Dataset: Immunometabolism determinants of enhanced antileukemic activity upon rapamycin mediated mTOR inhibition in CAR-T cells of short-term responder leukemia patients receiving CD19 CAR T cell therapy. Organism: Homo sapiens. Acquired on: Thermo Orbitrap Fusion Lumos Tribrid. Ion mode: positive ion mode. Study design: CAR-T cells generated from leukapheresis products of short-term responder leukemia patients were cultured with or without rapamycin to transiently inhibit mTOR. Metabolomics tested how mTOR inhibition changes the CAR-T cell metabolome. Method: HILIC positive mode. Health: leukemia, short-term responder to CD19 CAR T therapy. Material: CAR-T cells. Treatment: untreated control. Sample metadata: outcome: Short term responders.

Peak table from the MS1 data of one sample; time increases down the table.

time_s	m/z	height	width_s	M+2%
69	113.060	1.7e5	5	-
70	362.290	1.3e6	3	-
70	558.421	1.2e6	3	-
70	655.312	1.1e6	4	-
70	540.447	8.0e5	3	-
70	453.167	7.5e5	3	-
70	370.331	7.1e5	4	-
70	97.065	6.5e5	10	-
70	245.136	6.1e5	3	-
70	103.802	4.1e5	5	-
70	367.246	4.1e5	2	-
70	277.107	3.5e5	5	-
70	162.009	3.1e5	6	-
70	83.049	2.8e5	8	-
70	272.150	2.6e5	3	-
70	213.113	2.5e5	8	-
70	127.039	2.4e5	3	-
70	129.055	2.2e5	3	-
70	179.118	2.2e5	8	-
70	440.358	1.4e6	3	-
70	460.269	1.4e6	3	-
70	512.415	1.2e6	3	-
70	103.075	1.2e6	3	-
70	295.227	1.1e6	3	-
70	526.431	1.0e6	3	-
70	279.123	9.6e5	3	-
70	103.054	6.1e5	5	-
70	448.233	5.8e5	5	-
70	117.070	5.4e5	5	-
70	313.237	5.0e5	2	-
70	550.266	4.7e5	2	-
70	330.264	3.6e5	9	-
70	210.009	3.1e5	4	-
70	126.111	3.0e5	67	-
71	556.442	1.2e6	2	-
71	375.311	1.0e6	2	-
71	570.457	9.1e5	3	-
71	123.080	7.5e5	11	-
71	584.473	7.3e5	3	-
71	294.206	5.5e5	6	-
71	207.159	5.4e5	3	-
71	310.201	4.1e5	4	-
71	453.188	3.7e5	2	-
71	147.102	3.2e5	2	-
71	514.358	3.1e5	2	-
71	103.804	2.5e5	5	-
71	191.154	1.9e5	8	-
71	385.274	1.3e6	3	-
71	614.484	1.2e6	2	-
71	363.290	1.0e6	5	-
71	384.296	9.6e5	2	-
71	446.251	8.9e5	2	-
71	311.185	8.1e5	2	-
71	214.180	7.9e5	2	-
71	371.279	5.7e5	5	-
71	207.124	4.5e5	2	-
71	429.191	4.4e5	4	-
71	279.093	2.7e5	5	-
72	450.379	1.1e6	2	-
72	108.081	6.9e5	5	-
72	251.185	6.5e5	4	-
72	87.400	1.4e6	3	-
72	522.597	1.1e6	3	-
72	798.598	1.1e6	4	-
72	822.636	1.0e6	3	-
72	700.571	9.1e5	3	-
72	81.045	8.4e5	42	-
72	830.569	6.6e5	3	-
72	822.598	6.6e5	3	-
72	800.652	6.3e5	3	-
73	796.582	1.5e6	4	-
73	605.550	1.4e6	4	-
73	178.288	1.3e6	2	-
73	780.552	1.3e6	3	-
73	84.511	1.2e6	3	-
73	98.984	9.1e5	3	-
73	742.573	7.5e5	3	-
73	87.402	6.9e5	3	-
73	361.274	6.3e5	4	-
73	754.537	6.2e5	4	-
73	87.511	6.2e5	4	-
73	84.622	5.8e5	3	-
73	364.261	5.7e5	3	-
73	84.285	5.3e5	3	-
73	90.067	4.1e5	3	-
74	756.553	1.4e6	3	-
74	740.522	1.4e6	4	-
74	603.535	1.1e6	4	-
74	84.621	1.0e6	4	-
74	728.558	1.0e6	3	-
74	790.537	8.0e5	3	-
74	774.543	7.8e5	3	-
74	627.534	7.4e5	4	-
74	360.363	7.2e5	7	-
74	81.395	6.4e5	3	-
74	484.282	6.3e5	3	-
74	81.619	5.4e5	4	-
74	326.378	5.2e5	5	-
74	583.508	4.3e5	3	-
74	87.624	3.8e5	3	-
74	704.556	1.0e6	3	-
74	716.523	1.0e6	4	-
74	730.574	9.8e5	4	-
74	742.537	8.1e5	4	-
74	690.508	7.1e5	5	-
74	125.000	3.6e5	10	-
75	678.507	1.2e6	4	-
75	764.601	5.5e5	6	-
75	844.652	3.3e5	3	-
75	384.384	1.5e6	4	-
75	722.511	3.9e5	6	-
75	423.275	3.0e5	5	-
75	446.295	2.1e5	7	-
76	818.639	6.8e5	4	-
76	476.306	3.8e5	7	-
76	298.347	2.5e5	4	-
76	103.075	1.8e5	5	-
76	356.352	5.9e5	3	-
76	388.254	4.5e5	18	-
76	196.144	3.5e5	10	-
76	181.033	2.9e5	6	-
76	789.678	1.6e5	5	-
77	811.669	1.4e6	5	-
77	372.347	1.3e6	4	-
77	290.269	1.1e6	4	-
77	312.363	9.6e5	4	-
77	304.300	8.1e5	4	-
77	242.284	6.9e5	6	-
77	97.076	6.4e5	3	-
77	179.035	5.5e5	7	-
77	412.321	3.9e5	5	-
77	414.249	3.9e5	3	-
77	313.366	3.6e5	3	-
77	119.085	3.2e5	3	-
77	564.359	2.9e5	4	-
77	224.176	2.6e5	9	-
77	608.386	1.8e5	4	-
77	284.331	9.2e5	4	-
77	445.247	5.3e5	3	-
77	473.264	5.1e5	5	-
77	654.332	4.9e5	10	-
77	277.191	4.8e5	6	-
77	799.669	4.8e5	5	-
77	239.079	4.1e5	5	-
77	300.202	4.1e5	9	-
77	695.358	3.7e5	6	-
77	179.118	3.4e5	3	-
77	258.279	3.0e5	5	-
77	213.113	2.9e5	7	-
77	416.216	2.8e5	13	-
77	121.966	2.8e5	5	-
77	218.211	2.6e5	6	-
77	272.186	2.3e5	6	-
77	402.270	2.2e5	5	-
77	167.154	1.6e5	8	-
77	100.112	1.4e5	17	-
77	299.162	1.4e5	4	-
78	785.653	9.2e5	5	-
78	787.668	8.9e5	5	-
78	239.149	7.2e5	31	-
78	274.274	5.8e5	9	-
78	171.149	4.7e5	352	-
78	157.170	4.0e5	7	-
78	721.506	3.7e5	6	-
78	759.637	3.4e5	4	-
78	272.259	2.8e5	6	-
78	757.622	2.0e5	4	-
78	103.125	1.9e5	8	-
78	153.139	1.7e5	12	-
78	118.086	1.7e5	6	-
78	177.139	1.5e5	8	-
78	205.170	1.4e5	9	-
79	254.248	9.4e5	5	-
79	677.558	5.8e5	5	-
79	729.590	4.7e5	3	-
79	230.248	4.3e5	7	-
79	118.123	3.9e5	9	-
79	344.228	3.7e5	30	-
79	111.092	3.3e5	21	-
79	200.201	1.8e5	5	-
79	78.399	1.8e5	4	-
79	210.160	1.7e5	7	-
79	281.295	1.6e5	3	-
79	133.086	1.4e5	18	-
79	139.988	1.4e5	5	-
79	139.123	1.4e6	11	-
79	78.175	1.1e6	5	-
79	209.138	8.1e5	10	-
79	717.590	6.8e5	5	-
79	266.925	6.3e5	2	-
79	162.009	5.1e5	6	-
79	78.286	4.1e5	5	-
79	200.237	4.1e5	9	-
79	432.280	4.1e5	10	-
79	268.923	3.5e5	5	-
79	358.244	2.6e5	5	-
79	536.165	2.0e5	9	-
79	246.243	1.8e5	6	-
79	268.999	1.6e5	9	-
79	293.222	1.6e5	4	-
79	197.128	1.4e5	14	-
80	316.321	1.3e6	5	-
80	689.559	1.0e6	4	-
80	97.076	8.6e5	7	-
80	78.176	5.2e5	5	-
80	191.154	3.0e5	22	-
80	240.232	2.8e5	2	-
80	725.560	2.8e5	3	-
80	78.288	2.4e5	3	-
80	431.393	1.8e5	5	-
80	194.118	1.6e5	11	-
80	152.047	1.4e5	11	-
80	675.543	1.3e6	4	-
80	198.053	6.6e5	10	-
80	247.094	5.2e5	81	-
80	214.253	4.6e5	6	-
80	358.368	2.4e5	3	-
80	75.100	2.0e5	6	-
80	339.184	1.9e5	4	-
80	180.102	1.8e5	30	-
80	203.008	1.4e5	6	-
80	373.098	1.4e5	18	-
80	182.998	1.3e5	8	-
80	182.139	1.3e5	4	-
81	226.165	2.7e5	9	-
81	256.176	2.5e5	9	-
81	327.201	1.8e5	6	-
81	172.170	1.4e5	6	-
81	102.131	4.5e5	15	-
81	330.337	1.7e5	6	-
81	246.110	1.3e5	21	-
83	219.113	5.5e5	7	-
83	172.133	4.9e5	7	-
83	146.118	3.4e5	6	-
83	202.086	2.9e5	6	-
83	109.076	1.8e5	10	-
83	179.118	1.4e5	14	-
83	195.186	1.3e5	5	-
83	190.144	2.9e5	6	-
83	156.138	2.7e5	6	-
83	196.097	2.0e5	6	-
84	123.964	7.3e5	9	-
84	138.091	6.6e5	31	-
84	144.985	5.4e5	11	-
84	144.975	2.8e5	6	-
84	142.123	2.1e5	7	-
84	531.408	1.8e5	29	-
84	174.149	1.4e5	7	-
84	354.337	1.3e5	40	-
84	100.076	6.2e5	10	-
84	144.988	5.7e5	5	-
84	125.090	2.1e5	27	-
84	220.170	2.1e5	40	-
84	600.469	1.4e5	8	-
85	105.953	7.1e5	23	-
85	144.989	5.9e5	20	-
85	104.992	2.3e5	23	-
85	187.957	1.5e5	10	-
85	454.426	3.7e5	18	-
85	217.105	2.6e5	17	-
85	431.206	1.8e5	7	-
85	429.089	1.5e5	43	-
85	87.044	1.2e5	53	-
87	426.394	1.5e5	17	-
87	131.962	1.2e5	9	-
88	81.045	6.2e5	2	-
90	139.123	8.8e5	5	-
90	123.055	7.0e5	2	-
90	181.170	1.3e5	17	-
90	138.066	1.2e5	13	-
90	181.134	1.2e5	7	-
91	371.101	6.5e5	253	-
91	74.060	5.8e5	23	-
91	128.107	2.4e5	13	-
91	120.081	1.3e5	20	-
91	292.227	1.3e5	6	-
91	321.315	1.2e5	25	-
91	512.416	1.3e5	47	-
91	184.108	1.3e5	18	-
91	357.067	1.2e5	19	-
92	133.101	1.3e5	14	-
92	147.984	1.0e6	34	-
92	97.076	7.5e5	28	-
92	223.064	3.0e5	28	-
92	290.160	1.9e5	25	-
92	127.123	1.2e5	23	-
93	100.076	7.3e5	3	-
93	121.084	4.6e5	5	-
93	702.213	1.6e5	54	-
93	606.554	1.2e5	19	-
94	655.315	1.6e5	5	-
94	248.059	1.9e5	67	-
94	209.154	1.6e5	26	-
94	164.107	1.2e5	3	-
94	408.369	1.2e5	29	-
95	123.117	1.9e5	160	-
95	445.120	1.6e5	35	-
95	336.202	1.9e5	34	-
95	629.196	1.3e5	26	-
95	293.175	1.2e5	22	-
96	228.196	5.1e5	229	-
96	97.065	4.6e5	27	-
96	311.186	4.3e5	8	-
96	310.202	3.6e5	65	-
96	276.196	3.1e5	26	-
96	279.093	2.7e5	98	-
96	251.185	2.3e5	37	-
96	165.091	1.5e5	17	-
96	309.206	1.3e5	5	-
96	227.128	1.2e5	10	-
96	100.076	9.1e5	8	-
96	330.264	2.8e5	60	-
96	169.086	1.7e5	65	-
96	299.062	1.7e5	27	-
96	139.075	1.7e5	13	-
96	81.070	1.6e5	13	-
96	109.065	1.6e5	22	-
96	152.107	1.4e5	24	-
96	274.165	1.4e5	65	-
96	209.117	1.4e5	16	-
96	195.138	1.4e5	24	-
96	348.202	1.3e5	33	-
96	151.112	1.2e5	15	-
96	414.234	1.2e5	3	-
96	408.223	1.2e5	17	-
96	279.232	1.2e5	9	-
96	168.113	1.2e5	11	-
97	166.097	1.3e6	13	-
97	294.207	4.8e5	10	-
97	95.085	3.7e5	55	-
97	352.321	3.6e5	21	-
97	118.065	2.8e5	54	-
97	482.405	2.3e5	35	-
97	115.075	1.9e5	23	-
97	99.044	1.6e5	18	-
97	311.270	1.3e5	5	-
97	141.091	1.3e5	6	-
97	269.211	1.3e5	5	-
97	325.222	1.2e5	6	-
97	426.234	1.2e5	3	-
97	757.550	1.2e5	9	-
97	228.159	1.2e5	13	-
98	123.080	8.5e5	194	-
98	165.113	7.2e5	9	-
98	208.170	3.3e5	58	-
98	429.191	3.1e5	9	-
98	91.054	2.9e5	225	-
98	111.080	2.2e5	54	-
98	447.201	2.0e5	7	-
98	137.096	2.0e5	15	-
98	318.191	1.9e5	24	-
98	334.186	1.6e5	23	-
98	280.191	1.4e5	23	-
98	113.060	1.4e5	25	-
98	214.144	1.2e5	12	-
98	387.289	2.7e5	6	-
98	430.301	1.7e5	2	-
98	392.228	1.6e5	11	-
98	183.102	1.4e5	32	-
98	292.191	1.4e5	7	-
98	139.112	1.2e5	12	-
98	210.113	1.2e5	8	-
99	385.274	3.7e5	6	-
99	336.326	2.7e5	33	-
99	117.102	1.7e5	6	-
99	212.128	1.6e5	8	-
99	328.233	1.6e5	2	-
99	311.206	1.4e5	10	-
99	153.102	1.2e5	5	-
99	135.117	1.2e5	9	-
99	807.565	1.2e5	13	-
99	200.201	1.2e5	29	-
99	355.070	5.0e5	68	-
99	106.086	3.4e5	55	-
99	144.975	2.9e5	4	-
99	474.327	2.6e5	3	-
99	554.176	2.2e5	32	-
100	663.454	1.1e6	254	-
100	81.045	7.4e5	12	-
100	212.165	3.1e5	8	-
100	372.259	3.0e5	3	-
100	363.289	2.8e5	8	-
100	272.222	2.5e5	5	-
100	121.101	2.4e5	13	-
100	155.107	1.4e5	50	-
100	365.305	1.4e5	12	-
100	794.568	1.3e5	12	-
100	230.175	1.3e5	11	-
101	254.211	2.4e5	3	-
101	518.353	2.0e5	3	-
101	361.274	1.9e5	7	-
101	389.305	1.7e5	8	-
101	193.122	1.5e5	40	-
101	720.552	1.3e5	32	-
101	229.199	1.3e5	14	-
101	680.480	3.4e5	227	-
101	380.228	1.3e5	38	-
101	181.122	1.2e5	15	-
102	372.102	1.9e5	32	-
102	196.097	1.4e5	2	-
